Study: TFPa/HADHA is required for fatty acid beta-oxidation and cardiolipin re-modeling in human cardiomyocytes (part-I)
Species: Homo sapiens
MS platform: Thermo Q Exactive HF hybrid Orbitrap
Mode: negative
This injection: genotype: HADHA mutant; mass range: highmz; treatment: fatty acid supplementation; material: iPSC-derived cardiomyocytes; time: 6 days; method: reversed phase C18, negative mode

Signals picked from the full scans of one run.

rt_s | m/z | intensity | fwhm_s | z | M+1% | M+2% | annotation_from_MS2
328 | 1274.041 | 3.2e5 | 2 | 1 | 82 | 37 |
328 | 1678.201 | 1.2e5 | 3 | 1 | 96 | - |
328 | 1534.121 | 4.3e5 | 4 | 1 | 97 | 53 |
328 | 1576.133 | 2.6e5 | 4 | 1 | 81 | - |
328 | 1304.051 | 2.2e6 | 3 | 1 | 89 | 42 |
328 | 1654.200 | 8.8e5 | 3 | 1 | 105 | 59 |
328 | 1640.185 | 3.3e5 | 3 | 1 | 100 | 53 |
328 | 1330.066 | 3.2e5 | 3 | 1 | 87 | 39 |
329 | 1680.214 | 1.8e5 | 4 | 1 | 103 | 57 |
329 | 1228.020 | 1.6e5 | 3 | 1 | 79 | 32 |
329 | 1630.199 | 2.5e6 | 4 | 1 | 98 | 53 |
329 | 1552.132 | 1.3e6 | 3 | 1 | 94 | 49 |
329 | 1616.185 | 9.3e5 | 4 | 1 | 104 | 53 |
329 | 1713.208 | 1.3e5 | 3 | 1 | 58 | 23 |
330 | 1262.041 | 9.0e5 | 3 | 1 | 86 | 36 |
331 | 1602.162 | 1.5e5 | 6 | 1 | 95 | - |
331 | 1254.036 | 1.2e6 | 2 | 1 | 81 | 35 |
331 | 1511.124 | 3.7e5 | 4 | 1 | 54 | 23 |
332 | 1502.117 | 1.8e6 | 3 | 1 | 89 | 46 |
332 | 1434.055 | 7.6e5 | 3 | 1 | 88 | 44 | C78H151N2O16P2-
332 | 1476.102 | 6.6e5 | 3 | 1 | 89 | 43 |
332 | 1442.059 | 2.6e5 | 3 | 1 | 85 | - |
332 | 1444.129 | 2.2e5 | 3 | 1 | 119 | 54 |
332 | 1584.119 | 1.6e5 | 8 | 1 | 90 | - |
332 | 1523.125 | 1.4e5 | 3 | - | - | - |
332 | 1454.056 | 1.3e5 | 2 | 1 | 97 | 92 |
333 | 1522.121 | 1.7e5 | 3 | - | - | - |
333 | 1484.070 | 1.5e6 | 3 | 1 | 93 | - |
333 | 1494.132 | 1.8e5 | 2 | 1 | 121 | 66 |
333 | 1506.064 | 1.6e5 | 3 | 1 | 82 | - |
333 | 1635.137 | 1.5e5 | 3 | 1 | 56 | - |
334 | 1534.085 | 6.7e6 | 3 | 1 | 95 | 49 |
334 | 1552.132 | 2.4e6 | 3 | 1 | 99 | 53 |
334 | 1528.130 | 6.3e5 | 5 | 1 | 82 | 35 |
334 | 1330.067 | 4.8e5 | 2 | 1 | 89 | 44 |
334 | 1578.148 | 4.6e5 | 4 | 1 | 98 | 51 |
334 | 1519.093 | 4.3e5 | 9 | - | - | - |
334 | 1557.069 | 4.2e5 | 4 | 1 | 51 | - |
334 | 1492.075 | 3.9e5 | 3 | 1 | 97 | - |
334 | 1281.800 | 2.0e5 | 4 | 1 | 74 | 31 |
334 | 1460.071 | 1.9e5 | 3 | - | - | - |
334 | 1504.081 | 1.7e5 | 1 | 1 | 110 | - |
334 | 1634.132 | 1.2e5 | 3 | - | - | - |
335 | 1556.061 | 4.1e5 | 4 | - | - | - |
335 | 1341.826 | 1.2e5 | 5 | - | - | - |
336 | 1510.086 | 4.5e6 | 3 | 1 | 93 | 44 |
336 | 1537.095 | 1.3e6 | 4 | 1 | 35 | 10 |
336 | 1560.100 | 1.0e6 | 3 | 1 | 100 | 48 |
336 | 1484.104 | 5.0e5 | 2 | 1 | 94 | - |
336 | 1306.066 | 1.7e5 | 3 | 1 | 87 | 43 |
337 | 1586.129 | 1.5e5 | 5 | 1 | 81 | 33 |
337 | 1486.085 | 1.3e6 | 6 | 1 | 89 | 41 |
337 | 1532.066 | 3.9e5 | 4 | 1 | 99 | - |
337 | 1460.107 | 3.2e5 | 3 | 1 | 90 | - |
338 | 1508.066 | 1.6e5 | 3 | 1 | 96 | - |
340 | 1518.089 | 4.6e5 | 9 | - | - | - |
340 | 1333.836 | 1.4e5 | 4 | 1 | 85 | 39 |
340 | 1516.067 | 2.1e5 | 4 | 1 | 91 | - |
340 | 1524.071 | 1.8e5 | 5 | 1 | 96 | - |
340 | 1494.095 | 1.3e6 | 4 | 1 | 92 | 45 |
340 | 1504.102 | 7.6e5 | 7 | - | - | - |
340 | 1526.090 | 3.8e5 | 3 | 1 | 87 | - |
340 | 1470.110 | 3.4e5 | 1 | - | - | - |
341 | 1287.072 | 1.9e6 | 4 | 1 | 87 | 39 |
341 | 1476.081 | 1.6e6 | 4 | 1 | 95 | 49 |
341 | 1502.096 | 1.6e6 | 6 | 1 | 96 | - |
341 | 1261.057 | 1.2e6 | 3 | 1 | 85 | 37 |
341 | 1468.080 | 6.4e5 | 4 | 1 | 93 | - |
341 | 1450.065 | 4.6e5 | 3 | 1 | 94 | 44 |
341 | 1279.067 | 4.5e5 | 3 | 1 | 91 | 38 |
341 | 1520.119 | 3.6e5 | 7 | - | - | - |
341 | 1505.106 | 2.8e5 | 7 | 1 | 33 | - |
341 | 1500.071 | 2.5e5 | 3 | 1 | 80 | - |
341 | 1546.159 | 1.8e5 | 6 | 1 | 76 | - |
341 | 1462.124 | 1.8e5 | 3 | 1 | 95 | 43 |
341 | 1311.072 | 1.5e5 | 3 | 1 | 86 | - |
341 | 1498.064 | 1.5e5 | 4 | 1 | 104 | - |
342 | 1444.113 | 2.6e5 | 3 | 1 | 94 | 42 |
343 | 1536.136 | 4.0e5 | 6 | 1 | 99 | 58 |
343 | 1544.127 | 1.8e5 | 7 | 1 | 96 | - |
343 | 1470.130 | 5.9e5 | 4 | 1 | 87 | 41 |
343 | 1521.133 | 2.4e5 | 7 | - | - | - |
343 | 1313.086 | 2.0e5 | 3 | 1 | 87 | 43 |
344 | 1562.153 | 7.5e5 | 5 | 1 | 99 | 56 |
344 | 1590.188 | 1.6e5 | 5 | 1 | 71 | 33 |
344 | 1529.114 | 3.6e5 | 5 | - | - | - |
345 | 1589.173 | 2.1e5 | 5 | - | - | - |
345 | 1616.221 | 2.4e5 | 3 | 1 | 101 | 61 |
345 | 1588.170 | 2.3e5 | 5 | - | - | - |
345 | 1530.118 | 1.9e5 | 5 | 1 | 41 | - |
345 | 1524.166 | 1.3e5 | 4 | - | - | - |
346 | 1496.144 | 9.5e5 | 4 | 1 | 96 | 51 |
346 | 1427.068 | 3.2e5 | 4 | - | - | - |
346 | 1522.158 | 2.9e5 | 4 | 1 | 84 | - |
346 | 1550.208 | 2.0e5 | 3 | 1 | 94 | - |
346 | 1602.212 | 1.3e5 | 4 | 1 | 105 | - |
347 | 1420.113 | 2.6e5 | 3 | 1 | 90 | 41 |
348 | 1226.041 | 2.9e5 | 2 | 1 | 77 | 36 |
348 | 1512.139 | 2.5e5 | 3 | 1 | 91 | 71 |
348 | 1289.847 | 1.8e5 | 4 | 1 | 80 | 32 |
348 | 1446.129 | 5.9e5 | 3 | 1 | 95 | 44 |
348 | 1376.049 | 3.3e5 | 2 | 1 | 81 | 40 |
349 | 1444.075 | 1.2e5 | 3 | 1 | 87 | - |
349 | 1263.831 | 1.9e6 | 3 | 1 | 72 | 30 |
349 | 1424.046 | 6.3e5 | 2 | 1 | 92 | 58 |
349 | 1538.152 | 3.3e5 | 3 | 1 | 93 | 56 |
349 | 1473.147 | 1.8e5 | 2 | 1 | 41 | - |
349 | 1402.064 | 3.7e6 | 3 | 1 | 88 | 41 |
349 | 1252.057 | 3.5e6 | 3 | 1 | 85 | 36 |
349 | 1470.090 | 1.0e6 | 3 | 1 | 97 | 46 |
349 | 1320.082 | 3.4e5 | 3 | 1 | 86 | - |
349 | 1494.087 | 2.9e5 | 3 | 1 | 73 | - |
349 | 1492.075 | 2.1e5 | 2 | 1 | 82 | - |
350 | 1474.060 | 5.5e5 | 3 | 1 | 91 | 56 |
350 | 1322.089 | 1.5e5 | 4 | - | - | - |
350 | 1543.093 | 1.3e5 | 5 | 1 | 143 | - |
351 | 1452.081 | 7.0e6 | 3 | 1 | 92 | 44 |
351 | 1302.072 | 4.0e6 | 3 | 1 | 88 | 41 |
351 | 1520.105 | 1.5e6 | 4 | - | - | - |
351 | 1278.071 | 3.6e5 | 3 | 1 | 75 | 37 |
351 | 1290.072 | 1.5e5 | 2 | 1 | 86 | 31 |
351 | 1542.087 | 1.4e5 | 6 | - | - | - |
352 | 1328.087 | 2.1e5 | 2 | 1 | 82 | 38 |
352 | 1502.096 | 1.0e7 | 3 | 1 | 95 | 50 |
352 | 1521.108 | 1.6e6 | 4 | 1 | 48 | - |
352 | 1428.080 | 8.9e5 | 4 | 1 | 89 | 39 |
352 | 1524.074 | 5.9e5 | 4 | 1 | 90 | 52 |
352 | 1397.083 | 1.6e5 | 4 | - | - | - |
352 | 1490.094 | 1.6e5 | 5 | 1 | 94 | - |
353 | 1478.096 | 3.9e6 | 3 | 1 | 94 | 47 |
353 | 1528.110 | 2.4e6 | 3 | 1 | 101 | 52 |
353 | 1506.112 | 6.4e5 | 4 | 1 | 27 | 13 |
353 | 1398.085 | 1.6e5 | 4 | - | - | - |
353 | 1550.090 | 1.6e5 | 3 | 1 | 106 | 58 |
353 | 1431.094 | 1.3e5 | 6 | - | - | - |
353 | 1496.106 | 2.8e5 | 5 | 1 | 89 | 45 |
353 | 1500.076 | 2.7e5 | 4 | 1 | 98 | - |
353 | 1554.120 | 2.4e5 | 3 | 1 | 92 | 49 |
353 | 1527.089 | 1.3e5 | 5 | - | - | - |
354 | 1562.151 | 7.2e5 | 3 | 1 | 101 | 61 |
354 | 1456.099 | 3.5e5 | 7 | 1 | 33 | 13 |
354 | 1509.176 | 8.1e5 | 3 | 1 | 94 | 60 |
354 | 1546.120 | 4.2e5 | 5 | 1 | 96 | 53 |
354 | 1535.191 | 3.7e5 | 3 | 1 | 102 | 53 |
354 | 1588.168 | 3.5e5 | 3 | 1 | 94 | 53 |
355 | 1485.175 | 4.7e5 | 3 | 1 | 96 | 52 |
355 | 1523.118 | 2.7e5 | 7 | 1 | 40 | - |
355 | 1538.151 | 4.2e5 | 3 | 1 | 96 | 54 |
355 | 1353.862 | 1.8e5 | 4 | 1 | 81 | 36 |
355 | 1606.173 | 1.4e5 | 2 | 1 | 100 | - |
355 | 1629.253 | 1.2e5 | 3 | 1 | 95 | - |
356 | 1553.202 | 1.8e5 | 2 | 1 | 89 | 57 |
356 | 1632.213 | 1.3e5 | 3 | - | - | - |
357 | 1579.238 | 1.8e5 | 2 | 1 | 88 | 50 |
357 | 1633.217 | 1.4e5 | 3 | - | - | - |
357 | 1512.135 | 2.4e5 | 4 | 1 | 95 | - |
358 | 1488.137 | 4.9e5 | 4 | 1 | 95 | 52 |
358 | 1568.188 | 2.2e5 | 3 | 1 | 95 | 36 |
358 | 1585.188 | 1.4e5 | 8 | 1 | 57 | 26 |
359 | 1514.152 | 4.9e5 | 4 | - | - | - |
359 | 1608.218 | 4.3e5 | 3 | 1 | 98 | 56 |
359 | 1594.204 | 2.5e5 | 3 | 1 | 98 | 46 |
360 | 1515.157 | 4.1e5 | 4 | 1 | 52 | 21 |
360 | 1541.171 | 1.6e5 | 3 | - | - | - |
360 | 1611.204 | 1.3e5 | 5 | 1 | 62 | 36 |
360 | 1530.149 | 2.4e5 | 2 | 1 | 96 | 50 |
360 | 1657.286 | 1.4e5 | 4 | 1 | 105 | 62 |
361 | 1496.107 | 1.8e5 | 4 | 1 | 102 | - |
361 | 1579.217 | 2.2e5 | 3 | 1 | 98 | 49 |
361 | 1638.172 | 2.2e5 | 2 | - | - | - |
362 | 1556.164 | 4.4e6 | 4 | 1 | 98 | 49 |
362 | 1538.117 | 2.2e6 | 4 | 1 | 97 | 49 |
362 | 1634.231 | 1.6e6 | 4 | 1 | 103 | 57 |
362 | 1620.216 | 7.7e5 | 5 | 1 | 97 | 52 |
362 | 1582.178 | 6.6e5 | 5 | 1 | 102 | 55 |
362 | 1564.131 | 5.0e5 | 3 | 1 | 93 | 53 |
362 | 1639.166 | 2.8e5 | 5 | 1 | 57 | - |
362 | 1702.221 | 1.2e5 | 6 | 1 | 105 | 61 |
362 | 1319.098 | 5.5e5 | 3 | 1 | 86 | 40 |
364 | 1638.154 | 2.5e5 | 4 | - | - | - |
364 | 1660.246 | 2.2e5 | 4 | 1 | 101 | 55 |
364 | 1560.096 | 1.6e5 | 5 | 1 | 110 | 67 |
364 | 1646.234 | 1.2e5 | 4 | 1 | 106 | 57 |
365 | 1488.101 | 6.5e5 | 3 | 1 | 90 | - |
366 | 1510.078 | 1.7e5 | 3 | 1 | 103 | - |
366 | 1438.087 | 5.9e5 | 2 | 1 | 88 | 43 | C78H155N2O16P2-
366 | 1460.068 | 2.4e5 | 2 | 1 | 90 | 41 |
366 | 1588.151 | 1.3e5 | 3 | - | - | - |
367 | 1494.087 | 2.3e5 | 2 | 1 | 94 | - |
368 | 1472.107 | 6.1e5 | 2 | 1 | 88 | 42 |
368 | 1464.102 | 5.0e5 | 3 | 1 | 90 | 42 |
368 | 1284.083 | 2.0e5 | 2 | 1 | 82 | 35 |
368 | 1566.185 | 1.9e5 | 5 | - | - | - |
368 | 1486.083 | 1.9e5 | 2 | 1 | 91 | - |
368 | 1540.166 | 1.6e5 | 6 | 1 | 100 | 97 |
369 | 1528.111 | 3.0e5 | 5 | 1 | 105 | 62 |
369 | 1567.188 | 1.9e5 | 5 | 1 | 65 | 37 |
369 | 1506.126 | 1.5e6 | 4 | 1 | 98 | 48 |
369 | 1520.102 | 7.9e5 | 5 | 1 | 96 | 60 |
369 | 1514.106 | 3.5e5 | 6 | - | - | - |
371 | 1498.123 | 4.3e6 | 4 | 1 | 94 | 46 |
371 | 1490.118 | 3.6e6 | 4 | 1 | 90 | 45 |
371 | 1310.098 | 1.6e6 | 3 | 1 | 91 | 39 |
371 | 1318.103 | 1.4e6 | 3 | 1 | 93 | 41 |
371 | 1512.098 | 5.4e5 | 5 | 1 | 98 | - |
371 | 1395.873 | 1.1e6 | 5 | - | - | - |
371 | 1516.130 | 5.5e5 | 4 | 1 | 90 | 46 |
371 | 1344.118 | 1.4e5 | 3 | 1 | 84 | 42 |
371 | 1336.106 | 1.2e5 | 2 | 1 | 87 | 41 |
372 | 1532.144 | 4.8e5 | 4 | 1 | 101 | 46 |
373 | 1335.852 | 2.2e6 | 5 | 1 | 77 | 32 |
373 | 1524.136 | 1.1e6 | 4 | 1 | 96 | 47 |
373 | 1396.876 | 9.1e5 | 4 | 1 | 44 | - |
373 | 1381.857 | 4.0e5 | 5 | 1 | 77 | 34 |
373 | 1550.150 | 2.0e5 | 4 | 1 | 79 | 37 |
373 | 1309.837 | 1.2e6 | 4 | 1 | 76 | 33 |
373 | 1371.826 | 7.0e5 | 4 | 1 | 89 | 73 |
373 | 1369.858 | 5.8e5 | 3 | 1 | 82 | - |
373 | 1546.119 | 3.2e5 | 3 | 1 | 98 | 57 |
373 | 1398.854 | 2.3e5 | 4 | 1 | 77 | 35 |
373 | 1355.842 | 2.2e5 | 4 | 1 | 73 | 42 |
373 | 1554.124 | 1.4e5 | 4 | 1 | 96 | - |
373 | 1538.114 | 1.3e5 | 4 | 1 | 103 | 93 |
374 | 1345.813 | 5.2e5 | 3 | 1 | 73 | 58 |
374 | 1559.166 | 2.4e5 | 4 | 1 | 53 | 16 |
379 | 1580.140 | 2.2e5 | 4 | 1 | 101 | 64 |
379 | 1558.157 | 4.9e5 | 4 | 1 | 98 | 54 |
379 | 1550.158 | 2.2e5 | 4 | 1 | 92 | 49 |
380 | 1524.143 | 2.6e5 | 4 | 1 | 97 | - |
380 | 1532.144 | 1.3e6 | 3 | 1 | 95 | 55 |
380 | 1554.124 | 5.7e5 | 3 | 1 | 101 | 56 |
381 | 1506.129 | 1.2e6 | 3 | 1 | 94 | 49 |
381 | 1528.107 | 5.0e5 | 3 | 1 | 98 | 54 |
381 | 1526.182 | 2.0e5 | 4 | 1 | 75 | 25 |
381 | 1500.177 | 2.6e5 | 3 | 1 | 100 | 48 |
382 | 1317.120 | 4.4e5 | 3 | 1 | 91 | 43 |
382 | 1592.204 | 1.7e5 | 3 | 1 | 104 | 53 |
382 | 1343.136 | 1.3e5 | 3 | 1 | 98 | 51 |
385 | 1267.105 | 1.6e5 | 3 | 1 | 83 | 39 |
386 | 1406.097 | 1.3e5 | 3 | 1 | 89 | 40 |
387 | 1454.095 | 3.0e5 | 3 | 1 | 86 | 48 |
387 | 1432.113 | 4.4e5 | 3 | 1 | 85 | 42 |
388 | 1510.158 | 1.2e5 | 4 | 1 | 85 | 42 |
388 | 1458.129 | 1.6e6 | 3 | 1 | 90 | 43 | C82H159N2O14P2-
388 | 1480.110 | 8.8e5 | 3 | 1 | 90 | 52 |
388 | 1506.124 | 1.5e5 | 4 | 1 | 90 | - |
389 | 1484.141 | 2.8e5 | 4 | 1 | 87 | - |
389 | 1508.138 | 1.3e5 | 5 | 1 | 70 | - |
389 | 1527.157 | 1.3e6 | 3 | 1 | 51 | - |
389 | 1548.135 | 6.0e5 | 3 | 1 | 96 | 54 |
390 | 1526.154 | 1.3e6 | 3 | - | - | - |
390 | 1594.179 | 4.8e5 | 2 | 1 | 104 | 54 |
390 | 1529.162 | 2.3e5 | 3 | - | - | - |
390 | 1616.162 | 2.1e5 | 2 | 1 | 103 | 55 |
390 | 1552.166 | 1.9e5 | 3 | 1 | 89 | 45 |
390 | 1556.247 | 1.5e5 | 4 | 1 | 94 | 51 |
391 | 1623.240 | 1.2e5 | 3 | 1 | 138 | - |
391 | 1692.266 | 1.3e5 | 3 | - | - | - |
392 | 1609.264 | 1.1e6 | 3 | 1 | 103 | 56 |
392 | 1541.238 | 8.6e5 | 3 | 1 | 97 | 56 |
392 | 1691.265 | 1.3e5 | 3 | - | - | - |
392 | 1517.237 | 2.0e5 | 4 | 1 | 75 | 37 |
393 | 1684.369 | 1.6e6 | 4 | 1 | 106 | 63 |
393 | 1752.356 | 2.7e5 | 4 | 1 | 105 | 63 |
393 | 1766.372 | 1.8e5 | 4 | 1 | 111 | 70 |
393 | 1583.249 | 1.5e5 | 3 | 1 | 100 | 56 |
393 | 1670.353 | 8.5e5 | 4 | 1 | 110 | 64 |
394 | 1658.354 | 9.8e5 | 4 | 1 | 107 | - |
394 | 1645.342 | 5.8e5 | 4 | 1 | 56 | 23 |
394 | 1661.338 | 4.0e5 | 5 | - | - | - |
394 | 1567.253 | 3.5e5 | 5 | 1 | 102 | 54 |
395 | 1660.354 | 6.5e5 | 4 | - | - | - |
395 | 1644.339 | 5.3e5 | 4 | - | - | - |
395 | 1662.331 | 2.5e5 | 5 | 1 | 56 | - |
395 | 1740.354 | 1.5e5 | 4 | 1 | 99 | 74 |
395 | 1632.339 | 2.3e5 | 4 | 1 | 106 | 87 |
395 | 1726.341 | 1.7e5 | 4 | 1 | 112 | 72 |
396 | 1618.324 | 1.4e5 | 3 | 1 | 97 | - |
407 | 1554.186 | 1.5e5 | 3 | - | - | - |
408 | 1564.194 | 3.6e5 | 3 | 1 | 35 | - |
408 | 1555.190 | 1.5e5 | 3 | 1 | 55 | 19 |
409 | 1562.191 | 7.3e5 | 3 | 1 | 100 | - |
409 | 1584.172 | 4.9e5 | 4 | 1 | 99 | 54 |
409 | 1590.268 | 2.8e5 | 3 | 1 | 103 | 58 |
410 | 1374.849 | 3.6e5 | 3 | 1 | 83 | - |
410 | 1565.248 | 1.6e5 | 2 | 1 | 58 | 28 |
410 | 1400.865 | 1.4e5 | 4 | 1 | 78 | 35 |
410 | 1337.869 | 1.3e6 | 4 | 1 | 79 | 34 |
410 | 1397.891 | 6.0e5 | 4 | 1 | 83 | 39 |
410 | 1373.845 | 4.7e5 | 3 | - | - | - |
410 | 1383.874 | 2.6e5 | 4 | 1 | 83 | 38 |
410 | 1376.848 | 1.6e5 | 3 | - | - | - |
411 | 1419.873 | 1.3e5 | 4 | 1 | 83 | 41 |
435 | 1688.403 | 2.2e5 | 4 | 1 | 110 | 67 |
435 | 1674.386 | 1.4e5 | 3 | 1 | 106 | 61 |
478 | 1369.920 | 3.0e5 | 6 | 1 | 81 | 37 |
480 | 1468.936 | 2.3e5 | 5 | - | - | - |
481 | 1499.916 | 1.4e5 | 3 | 1 | 94 | - |
482 | 1395.934 | 3.8e6 | 5 | 1 | 86 | 40 |
482 | 1417.917 | 1.3e6 | 4 | 1 | 83 | 43 |
482 | 1475.876 | 1.5e5 | 4 | 1 | 89 | 66 |
483 | 1519.967 | 3.3e5 | 2 | - | - | - |
483 | 1521.979 | 1.7e5 | 4 | 1 | 34 | - |
484 | 1497.979 | 1.8e6 | 4 | 1 | 92 | 43 |
485 | 1421.950 | 3.8e7 | 5 | 1 | 87 | 41 |
485 | 1443.931 | 7.9e6 | 4 | 1 | 88 | 43 |
485 | 1472.966 | 5.3e6 | 5 | 1 | 50 | 18 |
485 | 1493.946 | 1.3e6 | 4 | 1 | 90 | 46 |
485 | 1525.935 | 7.7e5 | 4 | 1 | 92 | 58 |
485 | 1528.911 | 4.2e5 | 5 | - | - | - |
485 | 1501.890 | 4.1e5 | 4 | 1 | 98 | 71 |
485 | 1519.940 | 3.3e5 | 3 | 1 | 94 | - |
485 | 1511.918 | 3.2e5 | 4 | 1 | 84 | - |
485 | 1465.912 | 3.1e5 | 4 | - | - | - |
485 | 1422.157 | 2.6e5 | 4 | 1 | 76 | 35 |
485 | 1421.742 | 2.5e5 | 4 | 1 | 75 | 41 |
485 | 1506.923 | 2.4e5 | 4 | 1 | 76 | - |
485 | 1530.912 | 1.7e5 | 5 | - | - | - |
485 | 1459.901 | 1.6e5 | 4 | 1 | 97 | 49 |
485 | 1601.920 | 1.5e5 | 4 | 1 | 87 | 62 |
485 | 1607.939 | 2.2e5 | 4 | 1 | 89 | - |
485 | 1420.954 | 1.9e5 | 1 | - | - | - |
485 | 1593.922 | 1.5e5 | 4 | 1 | 89 | 52 |
486 | 1423.117 | 1.3e5 | 1 | - | - | - |
487 | 1529.910 | 2.8e5 | 5 | - | - | - |
487 | 1471.958 | 7.4e6 | 9 | - | - | - |
487 | 1554.933 | 2.8e5 | 2 | - | - | - |
487 | 1547.925 | 2.2e5 | 2 | - | - | - |
487 | 1420.954 | 1.4e5 | 1 | - | - | - |
489 | 1467.936 | 5.1e5 | 5 | - | - | - |
489 | 1466.942 | 3.1e5 | 4 | - | - | - |
489 | 1486.919 | 2.6e5 | 4 | - | - | - |
489 | 1448.301 | 1.6e5 | 5 | - | - | - |
489 | 1563.900 | 1.2e5 | 2 | - | - | - |
490 | 1382.927 | 1.3e5 | 3 | - | - | - |
490 | 1547.893 | 4.8e5 | 3 | 1 | 130 | 68 |
490 | 1448.239 | 3.4e5 | 4 | 2 | 227 | - |
490 | 1447.689 | 3.3e5 | 5 | - | - | - |
490 | 1432.937 | 3.1e5 | 4 | 1 | 74 | - |
490 | 1468.948 | 2.1e5 | 3 | - | - | - |
490 | 1449.305 | 1.5e5 | 3 | - | - | - |
490 | 1476.422 | 1.3e5 | 5 | 1 | 75 | - |
491 | 1447.965 | 1.4e8 | 5 | 1 | 89 | 43 |
491 | 1469.945 | 1.4e7 | 5 | 1 | 90 | - |
491 | 1447.752 | 9.7e5 | 5 | 1 | 80 | - |
491 | 1448.179 | 9.4e5 | 4 | 1 | 93 | 36 |
491 | 1552.953 | 9.3e5 | 7 | - | - | - |
491 | 1545.930 | 7.8e5 | 5 | 1 | 85 | - |
491 | 1467.440 | 5.5e5 | 4 | 1 | 58 | - |
491 | 1538.942 | 3.5e5 | 7 | - | - | - |
491 | 1485.912 | 3.4e5 | 5 | - | - | - |
491 | 1487.932 | 2.0e5 | 3 | 1 | 50 | - |
491 | 1470.456 | 1.5e5 | 2 | - | - | - |
491 | 1517.698 | 1.3e5 | 4 | - | - | - |
491 | 1459.449 | 1.3e5 | 4 | - | - | - |
491 | 1518.772 | 1.2e5 | 3 | - | - | - |
491 | 1530.951 | 1.4e5 | 1 | - | - | - |
492 | 1547.944 | 1.7e5 | 3 | - | - | - |
493 | 1551.948 | 1.1e6 | 7 | - | - | - |
493 | 1553.934 | 5.8e5 | 8 | 1 | 89 | - |
493 | 1527.906 | 4.8e5 | 3 | 1 | 85 | 79 |
493 | 1537.927 | 4.0e5 | 8 | - | - | - |
493 | 1409.952 | 3.3e5 | 5 | 1 | 97 | 47 |
493 | 1491.931 | 3.1e5 | 5 | 1 | 88 | - |
493 | 1532.940 | 2.9e5 | 5 | 1 | 74 | 43 |
493 | 1633.957 | 2.1e5 | 1 | 1 | 97 | 57 |
493 | 1539.936 | 1.8e5 | 6 | - | - | - |
493 | 1627.941 | 1.7e5 | 5 | 1 | 101 | 72 |
493 | 1619.937 | 1.5e5 | 4 | 1 | 107 | 37 |
493 | 1574.940 | 1.4e5 | 4 | - | - | - |
493 | 1567.927 | 1.3e5 | 3 | 1 | 66 | - |
493 | 1609.905 | 1.2e5 | 2 | - | - | - |
494 | 1555.924 | 3.4e5 | 8 | 1 | 56 | - |
494 | 1573.951 | 1.2e5 | 7 | - | - | - |
495 | 1473.981 | 1.7e7 | 5 | 1 | 92 | 45 |
495 | 1495.962 | 4.5e6 | 5 | 1 | 92 | 47 |
495 | 1571.952 | 2.1e5 | 4 | - | - | - |
495 | 1558.955 | 1.7e5 | 5 | - | - | - |
496 | 1564.953 | 1.7e5 | 5 | - | - | - |
497 | 1581.945 | 2.5e5 | 6 | 1 | 43 | - |
497 | 1517.944 | 1.9e5 | 6 | 1 | 101 | - |
497 | 1572.954 | 2.1e5 | 5 | - | - | - |
497 | 1563.950 | 1.9e5 | 5 | - | - | - |
497 | 1559.962 | 1.3e5 | 6 | - | - | - |
498 | 1435.966 | 1.1e6 | 4 | 1 | 91 | 43 |
498 | 1577.968 | 5.3e5 | 5 | 1 | 90 | 61 |
498 | 1580.944 | 3.6e5 | 6 | - | - | - |
498 | 1659.974 | 1.4e5 | 6 | 1 | 102 | 54 |
498 | 1457.947 | 3.2e5 | 4 | - | - | - |
498 | 1459.955 | 1.4e5 | 5 | - | - | - |
499 | 1458.951 | 2.6e5 | 5 | - | - | - |
499 | 1371.933 | 3.1e5 | 5 | 1 | 80 | - |
502 | 1419.932 | 6.6e5 | 5 | 1 | 86 | - |
502 | 1523.989 | 3.0e5 | 5 | 1 | 40 | - |
503 | 1521.980 | 6.7e5 | 5 | - | - | - |
504 | 1397.949 | 2.1e6 | 5 | 1 | 87 | 40 |
504 | 1522.983 | 6.1e5 | 5 | - | - | - |
505 | 1474.982 | 4.8e6 | 5 | - | - | - |
505 | 1499.996 | 2.2e6 | 6 | 1 | 93 | 46 |
505 | 1495.962 | 1.5e6 | 5 | 1 | 92 | - |
